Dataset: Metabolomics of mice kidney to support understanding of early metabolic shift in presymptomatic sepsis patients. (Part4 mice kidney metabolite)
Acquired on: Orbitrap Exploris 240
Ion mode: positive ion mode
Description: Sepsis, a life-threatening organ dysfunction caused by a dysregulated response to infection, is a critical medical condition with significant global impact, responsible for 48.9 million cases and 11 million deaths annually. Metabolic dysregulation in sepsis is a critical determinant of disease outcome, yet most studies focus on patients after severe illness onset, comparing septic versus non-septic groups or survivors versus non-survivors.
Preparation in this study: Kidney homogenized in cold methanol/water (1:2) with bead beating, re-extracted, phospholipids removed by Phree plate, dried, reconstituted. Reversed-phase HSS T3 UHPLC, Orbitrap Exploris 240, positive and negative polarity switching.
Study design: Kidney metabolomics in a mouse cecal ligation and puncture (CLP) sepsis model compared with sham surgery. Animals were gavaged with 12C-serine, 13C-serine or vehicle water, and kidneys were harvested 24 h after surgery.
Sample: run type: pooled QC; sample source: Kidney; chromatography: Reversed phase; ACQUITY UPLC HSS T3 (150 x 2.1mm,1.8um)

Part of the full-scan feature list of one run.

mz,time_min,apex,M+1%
464.287,6.43,6.9e5,-
490.287,6.43,6.4e5,-
513.278,6.43,4.6e5,-
701.420,6.43,3.9e5,-
497.739,6.43,3.4e5,-
336.192,6.43,3.2e5,-
591.335,6.43,2.4e5,-
780.947,6.44,1.7e6,83
324.189,6.44,1.5e6,18
638.987,6.44,1.3e6,96
346.216,6.44,1.2e6,-
410.258,6.44,7.3e5,-
736.076,6.44,7.3e5,109
423.253,6.44,6.3e5,-
544.789,6.44,6.2e5,56
525.636,6.44,6.1e5,101
529.335,6.44,6.0e5,-
805.474,6.44,5.9e5,107
474.511,6.44,5.8e5,-
520.255,6.44,5.0e5,-
686.644,6.44,4.2e5,100
417.268,6.44,4.1e5,-
679.671,6.44,4.1e5,-
407.229,6.44,3.8e5,-
584.346,6.44,3.4e5,-
712.908,6.44,3.2e5,-
703.128,6.44,3.0e5,-
552.810,6.44,2.4e5,-
474.329,6.45,1.6e6,-
504.510,6.45,1.6e6,-
504.260,6.45,1.5e6,61
564.343,6.45,1.4e6,88
105.033,6.45,1.1e6,-
180.066,6.45,9.5e5,-
701.912,6.45,8.5e5,-
423.759,6.45,7.7e5,-
530.273,6.45,6.8e5,-
613.331,6.45,6.6e5,49
519.962,6.45,6.4e5,-
474.260,6.45,5.9e5,-
778.937,6.45,5.6e5,99
657.632,6.45,5.0e5,-
557.323,6.45,4.8e5,-
686.391,6.45,4.1e5,-
479.492,6.45,3.5e5,-
531.804,6.45,2.8e5,-
728.362,6.45,2.7e5,-
430.209,6.45,2.6e5,-
281.150,6.46,1.8e6,-
272.089,6.46,1.4e6,-
423.509,6.46,8.3e5,46
458.587,6.46,7.3e5,64
202.180,6.46,6.2e5,-
724.630,6.46,5.7e5,-
724.379,6.46,5.5e5,-
794.908,6.46,5.3e5,-
528.291,6.46,5.2e5,-
203.086,6.46,5.0e5,-
620.317,6.46,4.3e5,-
334.140,6.46,4.1e5,-
609.334,6.46,3.1e5,-
795.110,6.47,2.0e6,120
687.379,6.47,1.1e6,66
583.377,6.47,6.7e5,86
678.359,6.47,6.0e5,-
316.223,6.47,5.9e5,-
749.039,6.47,5.9e5,98
750.184,6.47,5.8e5,-
678.109,6.47,5.7e5,67
596.834,6.47,5.0e5,-
744.893,6.47,5.0e5,84
937.479,6.47,4.7e5,-
477.271,6.47,4.3e5,-
805.164,6.47,3.8e5,-
664.303,6.47,3.7e5,85
618.346,6.47,3.4e5,-
526.303,6.47,2.9e5,-
786.394,6.47,2.9e5,-
450.761,6.48,2.1e6,-
567.290,6.48,1.9e6,90
784.084,6.48,1.8e6,125
573.817,6.48,1.6e6,51
249.127,6.48,1.5e6,-
267.168,6.48,1.3e6,-
595.664,6.48,1.3e6,91
588.565,6.48,1.2e6,37
676.683,6.48,1.2e6,116
86.096,6.48,1.2e6,-
588.314,6.48,9.9e5,88
324.156,6.48,7.4e5,-
346.138,6.48,7.3e5,-
371.228,6.48,7.1e5,-
587.347,6.48,7.1e5,96
474.292,6.48,6.0e5,-
359.229,6.48,5.7e5,-
850.432,6.48,4.8e5,-
695.618,6.48,4.6e5,-
620.350,6.48,3.9e5,-
298.116,6.49,2.1e6,-
430.263,6.49,9.7e5,-
